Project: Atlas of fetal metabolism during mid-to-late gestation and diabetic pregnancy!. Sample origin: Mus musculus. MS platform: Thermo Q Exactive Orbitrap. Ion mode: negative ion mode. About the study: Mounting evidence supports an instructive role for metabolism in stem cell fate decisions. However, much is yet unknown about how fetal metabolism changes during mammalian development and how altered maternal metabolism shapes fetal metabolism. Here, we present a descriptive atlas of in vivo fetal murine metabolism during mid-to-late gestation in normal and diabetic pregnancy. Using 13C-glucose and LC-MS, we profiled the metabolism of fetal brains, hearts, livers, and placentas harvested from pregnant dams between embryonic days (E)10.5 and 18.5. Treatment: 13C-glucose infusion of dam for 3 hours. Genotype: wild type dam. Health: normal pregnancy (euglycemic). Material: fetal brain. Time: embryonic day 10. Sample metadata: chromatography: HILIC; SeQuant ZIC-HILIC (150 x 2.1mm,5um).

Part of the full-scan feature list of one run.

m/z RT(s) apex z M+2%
319.0463 785 2.9e4 - -
173.1291 785 2.1e4 - -
335.0235 785 1.8e4 - -
222.0825 785 1.7e4 - -
485.0221 785 1.3e4 - -
232.9227 788 5.7e4 - -
94.9685 788 1.5e4 - -
251.0509 788 1.4e4 - -
341.0406 788 1.2e4 - -
262.0752 788 1.2e4 - -
331.0074 788 1.1e4 - -
240.1415 788 1.0e4 - -
317.8716 792 2.1e4 - -
337.0248 792 1.8e4 - -
173.0800 795 2.0e4 - -
182.9459 795 1.5e4 - -
182.9375 798 5.0e4 - -
260.9271 798 1.2e4 - -
136.9600 802 3.6e4 - -
182.8957 802 2.6e4 - -
219.9378 802 1.1e4 - -
449.1014 808 8.1e4 1 -
220.9341 808 3.3e4 - -
298.9112 808 3.0e4 - -
224.0470 808 1.7e4 - -
471.0833 808 1.4e4 - -
398.2046 808 1.1e4 - -
209.0998 812 9.1e4 - -
158.9419 812 6.2e4 - -
307.0769 812 2.5e4 - -
293.0822 812 1.8e4 - -
285.0949 812 1.7e4 - -
197.9557 812 1.6e4 - -
320.8933 812 1.6e4 - -
227.0979 812 1.4e4 - -
315.0637 812 1.3e4 - -
267.0905 812 1.2e4 - -
83.9923 812 1.0e4 - -
225.0020 815 3.4e4 - -
152.9249 815 2.2e4 - -
249.0925 815 1.9e4 - -
94.9911 819 1.9e5 - -
184.9354 819 1.7e4 - -
136.9475 822 3.8e4 - -
238.9083 822 1.1e4 - -
241.9922 822 1.1e4 - -
182.9547 826 6.3e4 - -
118.9495 826 5.8e4 - -
286.0111 826 2.4e4 - -
180.9502 826 1.9e4 - -
260.8717 833 1.7e5 - -
118.9402 833 9.6e4 - -
300.8512 833 2.2e4 - -
380.8295 833 1.8e4 - -
322.8456 833 1.6e4 - -
378.8403 833 1.5e4 - -
174.9159 833 1.3e4 - -
402.8112 833 1.1e4 - -
340.8435 833 1.0e4 - -
282.8535 836 5.1e4 - -
358.8477 836 2.5e4 - -
138.9302 836 1.8e4 - -
276.8455 836 1.5e4 - -
278.8695 836 1.4e4 - -
471.9584 836 1.4e4 - -
280.8584 836 1.2e4 - -
184.9357 840 1.7e4 - -
240.8939 840 1.3e4 - -
307.9929 840 1.2e4 - -
240.8687 843 1.2e4 - -
358.8353 854 3.1e4 - -
196.9266 854 1.8e4 - -
158.9233 857 1.5e5 - -
340.8372 857 1.2e5 - -
178.9132 857 3.9e4 - -
362.8192 857 3.8e4 - -
380.8169 857 2.0e4 - -
438.8138 857 1.6e4 - -
384.8011 857 1.5e4 - -
320.8596 857 1.3e4 - -
551.9239 857 1.2e4 - -
218.8963 857 1.1e4 - -
182.9945 861 1.8e4 - -
229.8873 861 1.4e4 - -
186.9022 861 1.0e4 - -
182.9867 864 5.9e4 - -
258.8897 868 1.5e4 - -
240.8877 868 1.2e4 - -
208.9327 875 1.4e4 - -
236.9194 875 1.2e4 - -
215.0452 882 1.4e4 - -
297.1507 882 1.4e4 - -
398.8212 889 6.6e4 - -
209.8911 889 3.1e4 - -
106.0391 889 1.4e4 - -
198.9067 889 1.4e4 - -
420.8031 889 1.2e4 - -
438.8005 889 1.1e4 - -
420.7905 889 1.1e4 - -
156.9375 893 1.4e4 - -
176.9400 896 4.6e4 - -
192.9175 900 2.4e4 - -
235.9515 903 3.9e4 - -
182.8957 903 2.5e4 - -
182.9368 907 6.3e4 - -
182.9541 907 5.7e4 - -
184.9520 907 1.8e4 - -
325.1818 910 2.4e4 - -
182.9431 910 1.9e4 - -
194.9381 910 1.9e4 - -
268.0692 914 3.1e4 - -
408.8872 914 1.2e4 - -
242.9118 914 1.2e4 - -
175.9310 917 1.2e4 - -
184.9359 921 1.5e4 - -
94.9689 921 1.2e4 - -
182.9292 925 3.6e4 - -
184.9873 925 2.2e4 - -
152.9690 925 1.5e4 - -
250.0347 928 6.9e4 - -
311.1665 928 2.9e4 - -
123.9444 932 2.7e4 - -
414.8417 935 1.8e4 - -
182.9417 935 1.1e4 - -
407.8988 938 1.8e4 - -
74.9920 942 6.8e4 - -
182.9917 942 4.4e4 - -
182.9452 942 2.5e4 - -
330.9112 942 1.5e4 - -
206.0447 953 8.7e4 - -
134.9589 953 3.9e4 - -
184.9347 953 1.9e4 - -
234.9242 953 1.6e4 - -
214.9317 953 1.5e4 - -
406.8992 959 7.8e4 - -
182.9865 959 7.2e4 - -
232.9350 959 1.2e4 - -
388.8508 959 1.1e4 - -
166.0287 959 1.1e4 - -
328.9225 963 1.6e5 - -
392.8604 966 2.3e4 - -
416.8303 966 1.5e4 - -
305.9920 966 1.2e4 - -
260.1272 966 1.0e4 - -
156.9467 970 1.6e4 - -
430.8699 970 1.3e4 - -
182.9795 980 2.0e4 - -
328.8849 980 1.0e4 - -
156.9410 984 1.2e5 - -
234.9305 984 1.6e4 - -
315.8830 984 1.4e4 - -
152.9814 987 2.4e4 - -
270.8909 987 1.2e4 - -
190.9167 987 1.1e4 - -
182.9860 991 5.6e4 - -
329.9219 991 2.4e4 - -
142.9610 991 2.0e4 - -
272.9145 991 1.3e4 - -
251.9452 994 2.3e4 - -
372.8733 994 1.9e4 - -
144.0645 994 1.2e4 - -
132.9822 998 2.5e4 - -
148.9597 998 2.4e4 - -
280.9032 998 2.1e4 - -
76.9895 998 1.4e4 - -
173.9679 998 1.2e4 - -
154.9576 1001 5.0e4 - -
172.9745 1001 2.0e4 - -
141.9643 1001 1.7e4 - -
288.8930 1001 1.7e4 - -
312.9079 1001 1.5e4 - -
114.9496 1004 2.1e4 - -
165.9413 1004 1.1e4 - -
250.9457 1008 2.2e5 - -
172.9682 1008 2.0e5 - -
330.9193 1008 1.8e4 - -
182.9443 1008 1.7e4 - -
238.9466 1008 1.7e4 - -
292.9141 1008 1.4e4 - -
212.9483 1011 1.9e4 - -
188.9525 1011 1.7e4 - -
238.8890 1011 1.6e4 - -
198.9474 1011 1.4e4 - -
447.9926 1011 1.0e4 - -
140.9635 1015 1.3e5 - -
158.9739 1015 2.8e4 - -
288.0681 1015 1.2e4 - -
75.9928 1015 1.1e4 - -
314.8836 1018 7.4e4 - -
154.9701 1018 2.9e4 - -
255.9166 1018 1.6e4 - -
276.9241 1018 1.4e4 - -
216.9136 1018 1.1e4 - -
350.8917 1018 1.1e4 - -
252.9417 1022 2.2e4 - -
290.0148 1022 1.8e4 - -
232.9476 1022 1.5e4 - -
174.9723 1022 1.1e4 - -
254.9171 1025 1.3e5 - -
192.9737 1025 1.7e4 - -
